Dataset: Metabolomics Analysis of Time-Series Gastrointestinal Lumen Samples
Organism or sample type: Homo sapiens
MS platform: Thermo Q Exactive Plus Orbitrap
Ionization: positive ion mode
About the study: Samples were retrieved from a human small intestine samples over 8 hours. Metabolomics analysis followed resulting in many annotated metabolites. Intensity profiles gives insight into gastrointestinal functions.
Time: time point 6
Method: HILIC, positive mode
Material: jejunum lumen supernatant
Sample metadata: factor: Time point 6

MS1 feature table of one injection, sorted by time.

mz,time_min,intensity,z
400.2704,1.35,1.8e5,-
348.2391,1.35,1.7e5,-
376.2702,1.35,1.6e5,-
74.0966,1.35,2.1e6,-
88.1123,1.35,8.7e5,-
492.3652,1.35,1.9e5,-
303.2648,1.36,2.2e5,-
204.1027,1.36,1.5e5,-
102.1280,1.37,1.4e6,-
258.2072,1.37,7.0e5,-
334.2233,1.37,6.7e5,-
317.1967,1.37,6.1e5,-
362.2546,1.37,5.1e5,-
240.1965,1.37,3.8e5,-
593.4436,1.37,2.9e5,2
273.2176,1.37,2.6e5,-
299.1860,1.37,1.9e5,-
265.0496,1.38,1.2e6,-
270.0049,1.38,6.2e5,-
168.0659,1.38,6.1e5,-
293.0809,1.38,3.4e5,-
303.1347,1.39,4.7e5,-
186.1130,1.39,3.8e5,-
196.0780,1.39,3.4e5,-
197.1289,1.39,3.0e5,-
223.1547,1.39,2.5e5,-
214.1126,1.39,1.6e5,-
163.1332,1.39,1.1e6,-
188.1648,1.39,4.6e5,-
153.0682,1.39,3.6e5,-
170.1543,1.39,2.3e5,-
216.1600,1.39,2.2e5,-
109.0524,1.39,2.1e5,-
200.1924,1.39,1.7e5,-
615.4568,1.40,2.7e5,2
320.2075,1.40,2.2e5,-
134.0604,1.40,2.0e5,-
303.1810,1.40,1.8e5,-
102.1279,1.41,1.3e6,-
214.1439,1.41,2.9e5,-
374.1274,1.41,2.8e5,-
227.1645,1.41,2.5e5,-
180.1751,1.41,8.3e5,1
61.0465,1.41,6.0e5,-
208.1703,1.41,5.2e5,-
487.3753,1.41,3.9e5,-
61.0475,1.41,3.6e5,-
245.1754,1.41,3.5e5,-
163.1484,1.41,3.2e5,-
209.1543,1.41,2.8e5,-
181.1591,1.41,2.6e5,-
509.3573,1.41,2.5e5,-
72.3106,1.41,1.6e5,-
214.1474,1.42,5.8e5,1
508.0584,1.42,2.7e5,-
134.0637,1.42,1.6e5,-
97.0650,1.42,1.5e5,-
88.1122,1.43,8.1e5,-
637.4692,1.43,2.4e5,-
428.1016,1.43,2.2e5,-
397.0230,1.43,2.1e5,-
322.1674,1.44,6.7e5,-
370.0964,1.44,2.5e5,1
659.4823,1.44,1.9e5,2
525.0853,1.44,1.7e5,-
321.1708,1.44,1.5e5,-
433.3322,1.44,3.7e5,-
306.1917,1.44,2.4e5,-
451.3422,1.44,2.1e5,-
496.4008,1.44,1.9e5,-
74.0602,1.44,1.8e5,-
334.2233,1.45,2.2e5,-
116.0167,1.45,2.1e5,-
438.3586,1.46,1.9e5,-
252.1578,1.47,6.6e5,-
184.1702,1.47,2.5e5,-
166.0979,1.47,2.1e5,-
166.1594,1.47,1.7e5,-
74.0966,1.47,2.1e6,-
88.1123,1.47,8.3e5,-
401.1601,1.47,2.3e5,-
419.1706,1.47,1.6e5,-
115.0392,1.48,4.4e5,-
243.1707,1.48,2.1e5,-
257.2227,1.48,1.8e5,-
218.1395,1.49,1.7e5,-
322.1439,1.49,1.5e6,1
254.0099,1.49,9.9e5,1
277.0860,1.50,2.3e6,1
762.1755,1.50,2.2e6,1
266.0812,1.50,1.8e6,-
383.0917,1.50,1.7e6,-
217.1075,1.50,1.2e6,-
280.1762,1.50,4.6e5,-
109.0525,1.50,3.1e5,-
173.0814,1.50,2.3e5,-
447.3473,1.50,1.8e5,-
231.0543,1.50,1.6e5,-
273.0548,1.51,8.9e5,-
169.0976,1.51,8.2e5,-
400.1183,1.51,8.0e5,-
235.1179,1.51,8.0e5,-
170.1543,1.51,7.2e5,-
214.0338,1.51,6.9e5,-
62.2623,1.51,5.5e5,-
151.0630,1.51,5.2e5,-
497.1017,1.51,3.8e5,-
62.2633,1.51,3.5e5,-
514.1282,1.51,3.3e5,-
108.0448,1.51,3.0e5,-
180.1388,1.51,2.7e5,-
124.0760,1.51,1.8e5,-
453.3696,1.51,1.6e6,-
593.3347,1.51,4.4e5,-
303.1963,1.51,2.3e5,-
186.1131,1.51,2.1e5,-
247.2023,1.52,2.2e6,-
258.1708,1.52,4.6e5,-
595.3505,1.52,4.3e5,-
398.2913,1.52,4.2e5,-
156.1387,1.52,3.5e5,-
194.1181,1.52,3.5e5,-
195.1137,1.52,2.3e5,-
160.1336,1.53,1.3e6,-
597.3661,1.53,8.8e5,-
425.3385,1.53,7.1e5,-
303.2287,1.53,4.5e5,-
214.1439,1.53,3.8e5,-
209.0813,1.53,2.3e5,-
72.0810,1.53,2.0e5,-
144.1023,1.54,1.4e6,-
125.0964,1.54,1.2e6,-
96.0446,1.54,3.8e5,-
79.0544,1.54,3.5e5,-
126.0917,1.54,3.4e5,-
81.0701,1.54,1.8e5,-
91.0545,1.54,1.7e5,-
124.1124,1.54,2.1e6,-
153.0914,1.54,1.4e6,-
152.1074,1.54,1.1e6,-
88.1123,1.54,1.1e6,-
60.0447,1.54,9.1e5,-
135.0808,1.54,4.7e5,-
219.1710,1.54,2.6e5,-
109.1015,1.54,2.2e5,-
231.1220,1.54,1.9e5,-
171.1018,1.54,1.7e5,-
154.1230,1.54,1.7e5,-
223.9887,1.55,1.6e5,-
77.0388,1.56,1.5e6,1
397.3071,1.56,6.8e5,1
460.3753,1.56,1.7e5,-
481.1867,1.56,1.6e5,-
61.0400,1.57,5.8e5,-
102.1280,1.58,1.5e6,1
97.0399,1.58,7.2e5,-
86.0602,1.58,4.6e5,-
214.0676,1.58,2.1e5,-
60.0447,1.58,1.5e6,-
214.0296,1.58,4.3e5,-
100.0776,1.58,2.4e5,-
228.0487,1.58,1.9e5,-
74.0966,1.59,2.0e6,-
251.1246,1.59,1.8e5,-
111.0555,1.59,1.7e5,-
84.0639,1.60,3.0e5,-
217.1548,1.60,1.8e5,-
218.1394,1.61,2.0e5,-
74.0966,1.62,2.3e6,-
84.0810,1.62,2.1e5,-
181.0725,1.64,7.5e5,-
212.1499,1.65,2.3e6,1
240.1811,1.65,1.6e6,1
133.0863,1.65,4.3e5,-
314.2851,1.65,3.1e5,-
275.9918,1.65,2.7e5,-
177.1125,1.65,2.6e5,-
167.0708,1.65,1.9e5,-
163.1332,1.66,1.0e6,-
89.0599,1.66,4.8e5,-
108.0810,1.66,2.4e5,-
197.0813,1.66,1.7e5,-
299.0679,1.67,5.4e5,1
119.0688,1.67,2.5e5,-
307.0964,1.67,1.8e5,-
326.3789,1.67,1.1e6,1
352.1544,1.67,1.8e5,-
77.0388,1.68,1.5e6,1
262.0387,1.69,1.7e6,1
254.0100,1.69,1.5e6,1
279.0652,1.69,7.8e5,1
182.0817,1.69,5.6e5,-
74.0966,1.70,2.1e6,-
256.1761,1.70,1.6e6,1
79.0214,1.70,1.1e6,-
284.2073,1.70,1.9e5,-
214.9570,1.71,1.6e5,-
298.3476,1.71,7.0e5,1
762.1757,1.71,4.3e5,1
762.6750,1.71,1.7e5,2
